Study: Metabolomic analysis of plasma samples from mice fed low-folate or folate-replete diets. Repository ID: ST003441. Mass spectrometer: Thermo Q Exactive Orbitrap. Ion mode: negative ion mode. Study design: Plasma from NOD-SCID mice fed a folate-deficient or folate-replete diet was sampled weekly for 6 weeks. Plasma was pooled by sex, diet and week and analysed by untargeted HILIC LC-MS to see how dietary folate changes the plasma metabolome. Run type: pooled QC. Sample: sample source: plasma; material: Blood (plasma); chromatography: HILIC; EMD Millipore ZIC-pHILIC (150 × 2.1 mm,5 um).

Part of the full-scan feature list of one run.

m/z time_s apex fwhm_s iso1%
253.915 738 3.9e5 10 -
254.912 738 3.5e5 10 -
252.915 740 3.3e6 10 -
96.960 741 1.3e7 7 -
194.928 741 5.3e6 7 -
174.938 741 2.4e6 8 -
216.910 741 1.8e6 8 -
118.942 741 8.2e5 13 -
196.924 741 4.5e5 7 -
336.860 741 3.0e5 7 -
238.892 741 2.4e5 11 -
176.934 741 1.9e5 8 -
314.862 741 1.5e5 6 -
218.906 741 1.4e5 10 -
175.937 741 1.4e5 8 -
91.022 742 3.4e5 89 -
260.874 742 2.4e5 13 -
218.945 742 2.2e5 10 -
158.935 742 2.0e5 15 -
308.049 742 1.4e5 12 -
138.971 743 1.7e5 11 -
94.981 746 3.9e6 13 -
372.972 746 1.9e6 6 14
294.994 746 1.1e6 10 6
371.975 746 4.8e5 6 -
293.998 746 2.8e5 10 -
80.965 746 2.8e5 14 -
450.949 746 2.8e5 5 21
85.030 746 1.8e5 7 -
191.020 747 1.7e7 11 7
111.009 747 1.4e6 11 6
173.010 747 7.4e5 10 6
129.020 747 4.2e5 10 6
87.009 747 1.6e5 13 -
254.982 749 5.6e5 13 7
175.025 753 1.5e5 12 -
94.981 754 4.0e6 10 -
131.083 757 2.7e5 19 7
80.965 759 3.0e5 22 -
172.958 761 4.0e6 17 -
94.981 761 3.9e6 4 -
94.981 762 4.1e6 14 -
208.935 762 1.6e5 47 -
370.870 765 1.4e5 49 -
139.007 766 3.9e5 52 -
310.903 766 3.1e5 53 -
121.030 766 2.7e5 74 -
95.980 771 2.3e5 138 -
172.958 772 4.4e6 46 -
154.948 772 2.2e6 63 -
232.925 772 1.4e6 56 -
292.892 772 4.8e5 55 -
174.955 773 3.0e5 62 -
233.925 773 2.2e5 54 -
173.958 774 4.6e5 62 -
156.944 774 1.9e5 323 -
94.981 777 3.9e6 6 -
194.940 777 1.7e5 285 -
91.022 780 3.7e5 35 -
155.947 788 2.2e5 58 18
94.981 789 3.9e6 17 -
166.055 795 1.5e6 100 -
123.902 797 3.3e5 61 -
94.981 799 3.6e6 5 0
80.965 801 2.7e5 21 -
125.900 801 1.3e5 166 -
121.030 805 2.5e5 12 -
240.871 805 1.5e5 18 -
91.022 816 3.7e5 15 3
121.030 816 2.4e5 6 -
80.965 819 2.5e5 11 -
94.981 820 3.2e6 7 -
313.187 820 2.3e5 18 13
145.099 822 9.3e5 26 7
121.030 823 2.3e5 6 -
91.022 825 3.7e5 12 -
319.064 825 1.4e5 22 -
172.958 827 2.4e6 18 -
80.965 827 2.7e5 5 -
237.125 830 3.4e5 314 -
94.981 835 3.6e6 17 -
80.965 838 2.5e5 19 -
91.022 840 3.5e5 12 -
121.030 841 2.4e5 5 -
131.083 842 2.2e5 6 -
172.958 844 3.1e6 25 -
94.981 847 3.5e6 10 -
173.105 851 1.5e6 19 7
131.083 851 3.8e5 17 5
195.087 851 2.3e5 19 8
178.060 851 1.4e5 19 -
91.022 853 3.1e5 15 -
183.113 853 2.5e5 21 -
94.981 854 3.6e6 16 -
80.965 856 2.6e5 21 -
94.981 857 3.5e6 6 -
121.030 857 2.4e5 5 -
121.030 863 2.5e5 15 -
172.958 865 3.1e6 12 -
80.965 871 2.4e5 11 -
172.958 873 3.2e6 8 -
91.022 876 3.7e5 30 -
121.030 890 2.5e5 8 -
94.981 891 3.6e6 29 -
80.965 892 2.6e5 8 -
166.055 896 1.4e6 173 -
91.022 899 3.2e5 6 4
121.030 899 2.5e5 11 -
116.929 904 6.1e5 96 -
80.965 904 2.5e5 13 -
195.906 904 2.1e5 113 -
194.906 908 1.4e6 121 -
272.884 909 3.0e5 113 -
94.981 912 3.6e6 18 -
121.030 913 2.5e5 13 -
80.965 914 2.6e5 16 -
112.938 916 2.2e5 11 -
121.030 933 2.5e5 16 -
292.892 935 3.4e5 204 -
310.903 937 2.2e5 178 -
94.981 939 3.4e6 5 -
121.030 944 2.5e5 21 -
238.892 945 8.0e5 18 -
139.007 945 3.7e5 125 -
406.903 945 2.8e5 109 22
260.874 945 2.5e5 18 -
318.859 952 1.4e5 17 -
91.022 954 2.9e5 4 -
91.022 962 3.4e5 15 -
80.965 965 2.7e5 45 -
121.030 971 2.5e5 10 -
91.022 972 3.6e5 7 -
95.980 972 2.1e5 225 -
232.925 978 1.1e6 238 -
94.981 981 3.5e6 17 -
91.022 981 3.5e5 11 -
121.030 981 2.3e5 5 -
80.965 983 2.6e5 11 -
172.958 989 3.8e6 126 0
91.022 990 3.1e5 8 -
94.981 993 3.4e6 5 -
328.926 993 1.8e5 238 -
80.965 995 2.7e5 8 -
76.970 996 4.1e5 125 -
170.997 996 3.0e5 195 -
233.925 999 1.7e5 235 -
121.030 1005 2.3e5 6 -
172.958 1006 3.9e6 8 -
94.981 1006 3.5e6 8 -
80.965 1006 2.7e5 7 -
166.055 1012 1.3e6 11 -
91.022 1013 3.4e5 21 -
121.030 1013 2.3e5 10 -
94.981 1015 3.4e6 18 -
80.965 1015 2.5e5 16 -
139.007 1015 2.4e5 58 -
121.030 1020 2.4e5 7 -
121.030 1026 2.3e5 6 -
172.958 1029 3.4e6 17 -
91.022 1029 3.5e5 25 -
94.993 1033 1.6e5 12 -
172.958 1043 3.1e6 18 -
80.965 1045 2.5e5 16 -
94.981 1047 3.4e6 24 -
80.965 1049 2.6e5 5 -
91.022 1050 3.2e5 12 4
91.022 1055 3.0e5 7 4
80.965 1055 2.3e5 6 -
80.965 1061 2.4e5 5 -
162.961 1062 5.7e5 62 -
94.981 1064 3.2e6 8 -
204.914 1064 1.6e5 125 -
244.906 1064 1.5e5 67 -
140.979 1069 2.8e5 35 -
162.961 1070 1.1e6 8 -
91.022 1079 3.6e5 24 -
908.709 1079 1.4e5 19 -
732.096 1080 1.4e5 17 -
771.749 1081 4.1e5 19 -
844.728 1081 3.0e5 18 19
579.812 1081 2.7e5 22 -
440.861 1083 1.0e6 25 6
930.695 1083 5.1e5 22 -
559.816 1083 3.8e5 22 -
685.779 1083 3.7e5 20 17
144.976 1083 3.5e5 25 -
80.965 1083 2.6e5 5 -
877.714 1083 2.5e5 18 -
897.710 1083 2.1e5 18 -
162.960 1084 8.3e6 14 1
400.869 1084 2.9e6 25 5
824.730 1084 1.1e6 22 11
184.968 1084 1.0e6 15 4
166.958 1084 7.9e5 14 3
96.988 1084 3.8e5 14 -
791.745 1084 3.6e5 19 -
80.012 1084 3.1e5 15 -
767.419 1084 1.8e5 15 -
895.374 1084 1.6e5 17 -
228.932 1085 6.5e6 14 2
122.968 1085 5.4e6 14 1
188.940 1085 3.9e6 14 2
140.978 1085 3.0e6 17 1
100.986 1085 3.0e6 20 1
334.897 1085 2.7e6 22 4
294.904 1085 2.4e6 19 4
206.950 1085 1.9e6 15 3
268.925 1085 8.8e5 18 3
312.915 1085 8.1e5 19 -
718.765 1085 7.3e5 20 10
738.761 1085 4.4e5 18 -
802.740 1085 2.2e5 17 -
754.088 1085 2.1e5 15 -
860.053 1085 1.6e5 18 -
347.887 1086 1.1e6 25 -
506.833 1086 6.8e5 25 7
632.796 1086 4.0e5 22 -
838.063 1086 1.9e5 17 -
873.384 1086 1.8e5 15 -
367.883 1087 1.0e6 23 -
612.800 1087 1.0e6 23 10
665.781 1087 4.3e5 20 12
546.825 1087 3.9e5 25 6
789.409 1087 2.2e5 17 -
121.030 1090 2.6e5 48 -
281.249 1092 2.5e5 5 14
279.233 1092 1.4e5 5 -
91.022 1096 4.1e5 19 -
94.993 1098 2.1e5 65 -
172.958 1099 9.9e5 22 -
384.895 1102 2.1e5 11 -
172.958 1104 1.1e6 11 -
154.948 1104 5.7e5 17 -
91.022 1104 3.4e5 4 4
212.959 1104 2.4e5 13 -
416.843 1104 2.3e5 17 -
318.923 1104 2.0e5 12 -
146.987 1104 1.9e5 16 -
278.930 1104 1.4e5 13 -
350.871 1105 2.5e5 34 -
310.878 1107 3.2e5 36 -
166.055 1108 1.1e6 21 -
91.022 1108 3.1e5 6 -
244.906 1109 4.4e5 38 -
94.981 1110 3.1e6 7 -
366.845 1111 1.8e5 24 -
432.817 1111 1.5e5 23 -
160.950 1113 3.3e5 9 -
80.965 1113 2.6e5 17 -
178.935 1113 1.5e5 39 -
204.914 1114 5.1e5 35 -
72.970 1114 2.7e5 17 -
95.986 1114 1.9e5 19 -
116.960 1115 9.3e5 17 1
91.022 1115 3.6e5 11 -
121.030 1115 2.2e5 11 -
342.827 1115 1.8e5 15 -
220.888 1116 4.7e5 18 -
326.852 1116 2.7e5 22 -
138.942 1116 1.9e5 16 -
276.854 1116 1.5e5 13 -
382.819 1116 1.4e5 18 -
260.880 1118 3.7e5 19 -
94.981 1120 3.3e6 30 -
172.958 1121 1.1e6 11 -
80.965 1130 2.3e5 7 -
121.030 1131 2.2e5 18 -
172.958 1133 2.0e6 12 -
115.077 1135 1.8e5 22 -
94.981 1138 3.1e6 7 -
91.022 1138 3.5e5 23 -
143.108 1138 3.0e5 6 -
80.965 1141 2.3e5 23 -
121.030 1145 2.4e5 5 -
143.108 1148 3.2e5 12 -
91.022 1155 3.7e5 18 -
172.958 1161 2.7e6 28 -
94.981 1162 3.2e6 32 -
121.030 1162 2.3e5 16 -
172.958 1167 2.8e6 6 -
91.022 1169 3.8e5 13 -
172.958 1172 2.9e6 5 -
91.022 1175 3.5e5 9 -
121.030 1177 2.3e5 10 -
91.022 1184 3.3e5 6 -
80.965 1184 2.4e5 17 -
121.030 1189 2.3e5 11 -
172.958 1195 3.0e6 23 -
